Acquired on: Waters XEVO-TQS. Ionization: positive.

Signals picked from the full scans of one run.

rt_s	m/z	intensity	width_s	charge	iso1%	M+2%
406	221.124	5.8e7	24	-	-	-
406	220.998	5.7e7	24	2	35	-
406	221.061	5.6e7	24	2	26	-
406	221.250	5.6e7	24	-	-	-
406	191.373	5.5e7	14	-	-	-
406	221.314	5.5e7	24	-	-	-
408	132.373	1.3e8	98	-	-	-
408	281.444	1.3e8	78	-	-	-
408	281.381	1.3e8	80	-	-	-
408	280.751	1.3e8	80	-	-	-
408	280.688	1.3e8	78	-	-	-
410	131.616	1.3e8	98	-	-	-
410	263.922	1.3e8	44	-	-	-
410	263.859	1.3e8	42	-	-	-
410	263.796	1.3e8	42	-	-	-
410	263.985	1.3e8	48	-	-	-
410	264.300	1.3e8	44	-	-	-
410	264.237	1.3e8	46	-	-	-
410	264.174	1.3e8	48	-	-	-
410	264.111	1.3e8	48	-	-	-
410	264.048	1.3e8	44	-	-	-
410	280.625	1.3e8	76	-	-	-
412	263.733	1.3e8	42	-	-	-
412	263.670	1.3e8	26	-	-	-
412	264.363	1.3e8	40	-	-	-
412	281.507	1.3e8	74	-	-	-
416	263.607	1.3e8	26	-	-	-
416	264.426	1.3e8	26	-	-	-
416	246.400	1.3e8	16	2	41	-
416	246.337	1.3e8	18	2	41	-
416	246.274	1.3e8	20	2	40	-
416	246.211	1.3e8	20	2	44	-
416	246.148	1.3e8	20	-	-	-
416	246.085	1.3e8	20	-	-	-
416	246.022	1.3e8	20	-	-	-
416	245.959	1.3e8	20	-	-	-
416	245.896	1.3e8	20	-	-	-
416	245.833	1.3e8	20	-	-	-
416	245.770	1.3e8	18	-	-	-
416	245.707	1.3e8	18	-	-	-
416	245.644	1.3e8	18	-	-	-
418	264.490	1.3e8	20	-	-	-
418	281.633	1.3e8	24	-	-	-
418	281.570	1.3e8	46	-	-	-
418	246.463	1.3e8	16	2	43	-
418	245.580	1.3e8	16	-	-	-
418	246.526	1.3e8	12	2	44	-
418	246.589	1.1e8	12	-	-	-
418	246.652	7.7e7	12	-	-	-
418	247.093	6.4e7	12	-	-	-
418	247.156	6.2e7	12	-	-	-
418	247.219	5.8e7	12	-	-	-
420	263.544	1.3e8	20	-	-	-
420	264.616	1.3e8	14	-	-	-
420	264.553	1.3e8	16	-	-	-
420	281.949	1.3e8	18	-	-	-
420	281.822	1.3e8	18	-	-	-
420	281.696	1.3e8	20	-	-	-
420	282.012	1.3e8	20	-	-	-
420	282.327	1.3e8	20	2	28	-
420	282.264	1.3e8	20	2	29	-
420	282.201	1.3e8	18	2	36	-
420	282.075	1.3e8	20	2	58	-
420	280.562	1.3e8	26	-	-	-
420	319.009	1.3e8	18	2	36	-
420	319.072	1.3e8	18	-	-	-
420	319.135	1.3e8	18	-	-	-
420	282.453	1.3e8	14	2	32	-
420	318.946	1.3e8	18	2	60	-
420	318.883	1.3e8	18	-	-	-
420	319.198	1.3e8	18	-	-	-
420	264.679	1.3e8	10	-	-	-
420	319.261	1.3e8	18	-	-	-
420	318.820	1.3e8	18	-	-	-
420	319.324	1.3e8	18	-	-	-
420	265.246	1.3e8	8	-	-	-
420	265.057	1.3e8	10	2	30	-
420	318.757	1.2e8	18	-	-	-
420	265.120	1.2e8	10	2	24	-
420	265.183	1.2e8	10	2	22	-
420	318.694	1.2e8	16	-	-	-
420	264.994	1.2e8	10	2	46	-
420	265.309	1.2e8	10	2	18	-
420	264.931	1.1e8	10	-	-	-
420	282.516	1.1e8	10	2	34	-
420	319.387	1.1e8	18	-	-	-
420	264.868	1.1e8	10	-	-	-
420	265.372	1.1e8	10	2	20	-
420	264.742	1.1e8	10	-	-	-
420	264.805	1.1e8	10	-	-	-
420	318.631	1.0e8	18	-	-	-
420	245.517	9.7e7	12	-	-	-
420	318.568	9.0e7	16	-	-	-
420	265.435	8.8e7	10	2	24	-
420	174.102	8.4e7	10	-	-	-
420	174.165	8.0e7	10	-	-	-
420	174.228	7.8e7	10	-	-	-
420	174.039	7.8e7	10	-	-	-
420	173.976	7.7e7	10	2	36	-
420	173.913	7.5e7	10	-	-	-
